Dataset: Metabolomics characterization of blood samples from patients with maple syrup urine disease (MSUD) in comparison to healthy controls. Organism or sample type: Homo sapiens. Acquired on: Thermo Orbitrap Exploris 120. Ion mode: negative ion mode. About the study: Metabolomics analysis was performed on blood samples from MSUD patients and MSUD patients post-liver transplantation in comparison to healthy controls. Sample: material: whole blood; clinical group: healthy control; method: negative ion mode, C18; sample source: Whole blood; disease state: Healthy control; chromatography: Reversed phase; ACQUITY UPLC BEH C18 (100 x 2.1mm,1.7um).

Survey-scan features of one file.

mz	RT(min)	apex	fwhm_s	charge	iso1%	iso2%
900.5948	2.66	2.3e5	11	-	-	-
886.5789	2.66	1.9e5	9	-	-	-
89.3979	2.66	9.4e4	10	-	-	-
858.5139	2.66	4.1e5	16	1	50	-
90.9552	2.66	3.4e5	5	-	-	-
359.2956	2.66	1.3e5	3	-	-	-
703.4556	2.66	1.2e5	8	-	-	-
888.6889	2.66	1.1e5	11	-	-	-
720.4977	2.66	8.9e4	7	-	-	-
789.5110	2.66	8.1e4	7	-	-	-
127.0013	2.67	6.6e5	2	-	-	-
91.0667	2.67	1.4e5	11	-	-	-
884.5289	2.67	6.3e4	15	-	-	-
451.3795	2.67	5.9e4	13	-	-	-
718.5992	2.67	5.6e4	8	-	-	-
144.9235	2.67	4.7e4	8	-	-	-
821.5663	2.67	3.0e5	13	-	-	-
887.5826	2.67	1.2e5	7	-	-	-
112.0152	2.67	1.1e5	27	-	-	-
479.3744	2.68	2.3e5	4	1	36	-
860.5276	2.68	1.7e5	9	1	42	-
861.5017	2.68	1.0e5	3	1	73	-
421.2992	2.68	7.0e4	11	-	-	-
622.4090	2.68	5.0e4	5	-	-	-
187.1340	2.68	4.5e4	9	-	-	-
546.3179	2.68	7.1e4	4	-	-	-
873.6698	2.68	5.3e4	8	-	-	-
68.9957	2.68	4.7e4	7	-	-	-
845.5070	2.68	4.2e5	3	1	57	22
778.5763	2.68	3.7e5	14	-	-	-
887.6860	2.68	1.8e5	10	-	-	-
490.3304	2.68	6.2e4	4	-	-	-
818.4855	2.68	5.3e4	4	-	-	-
704.4593	2.68	5.0e4	6	-	-	-
217.0503	2.68	4.9e4	3	-	-	-
127.0013	2.69	7.4e5	2	-	-	-
590.3829	2.69	1.0e5	5	-	-	-
133.0314	2.69	9.7e4	14	-	-	-
409.3687	2.69	5.8e4	11	-	-	-
455.3379	2.69	4.8e4	3	-	-	-
205.0140	2.70	1.4e5	12	-	-	-
795.5508	2.70	9.1e4	9	-	-	-
393.3739	2.70	6.0e4	10	-	-	-
339.3268	2.70	4.8e4	7	-	-	-
165.0408	2.70	1.4e5	4	-	-	-
151.0227	2.70	4.7e4	10	-	-	-
848.6290	2.71	1.6e5	16	-	-	-
890.5222	2.71	5.9e4	7	-	-	-
204.0176	2.71	1.1e5	11	-	-	-
886.6730	2.72	6.5e4	6	-	-	-
857.5015	2.72	5.0e4	8	-	-	-
127.0013	2.72	7.4e5	2	-	-	-
295.2643	2.72	4.9e5	7	1	20	-
90.9552	2.72	2.7e5	6	-	-	-
220.9602	2.72	6.9e4	16	-	-	-
577.4841	2.72	6.6e4	16	-	-	-
850.6336	2.72	5.0e4	7	-	-	-
413.3063	2.73	6.1e4	4	-	-	-
370.2785	2.73	6.0e4	2	-	-	-
159.0278	2.73	4.6e4	4	-	-	-
802.5600	2.73	1.6e5	6	1	50	-
397.3687	2.73	1.2e5	3	-	-	-
779.5620	2.73	9.4e4	8	1	60	-
832.6060	2.74	3.2e5	17	1	53	-
568.3986	2.74	1.9e5	3	1	33	-
493.3899	2.74	6.0e4	6	-	-	-
255.2430	2.74	5.6e4	3	-	-	-
115.0208	2.74	1.4e5	22	-	-	-
386.3277	2.74	8.1e4	3	-	-	-
423.3844	2.74	4.7e4	2	-	-	-
369.3010	2.75	1.3e5	3	-	-	-
568.4949	2.75	1.2e5	7	-	-	-
595.5136	2.75	5.6e4	6	-	-	-
671.4659	2.75	5.8e5	9	1	47	12
397.3323	2.75	1.5e5	3	1	27	-
591.3901	2.75	8.6e4	2	-	-	-
163.0374	2.75	6.9e4	9	-	-	-
475.3429	2.75	5.6e4	4	-	-	-
507.3815	2.75	5.1e4	9	-	-	-
778.5590	2.76	2.0e5	9	-	-	-
618.4141	2.76	8.1e4	4	-	-	-
768.4828	2.76	7.0e4	6	-	-	-
834.6134	2.76	5.0e4	8	-	-	-
119.0237	2.76	4.8e4	8	-	-	-
477.3587	2.76	6.4e4	6	-	-	-
92.2885	2.76	5.4e4	12	-	-	-
571.4693	2.76	4.9e4	4	-	-	-
466.3303	2.77	4.4e5	4	1	26	-
435.3480	2.77	8.4e4	6	-	-	-
219.0293	2.77	5.3e4	10	-	-	-
93.8458	2.77	1.9e5	12	-	-	-
594.5105	2.77	1.3e5	5	-	-	-
877.6630	2.77	5.5e4	4	-	-	-
415.3218	2.77	4.8e4	3	-	-	-
830.5197	2.77	2.4e5	8	1	46	-
554.4790	2.77	6.7e4	5	-	-	-
580.4947	2.77	6.0e4	8	-	-	-
569.4982	2.77	5.5e4	4	-	-	-
367.3581	2.78	3.3e5	9	1	33	-
744.5475	2.78	1.9e5	6	-	-	-
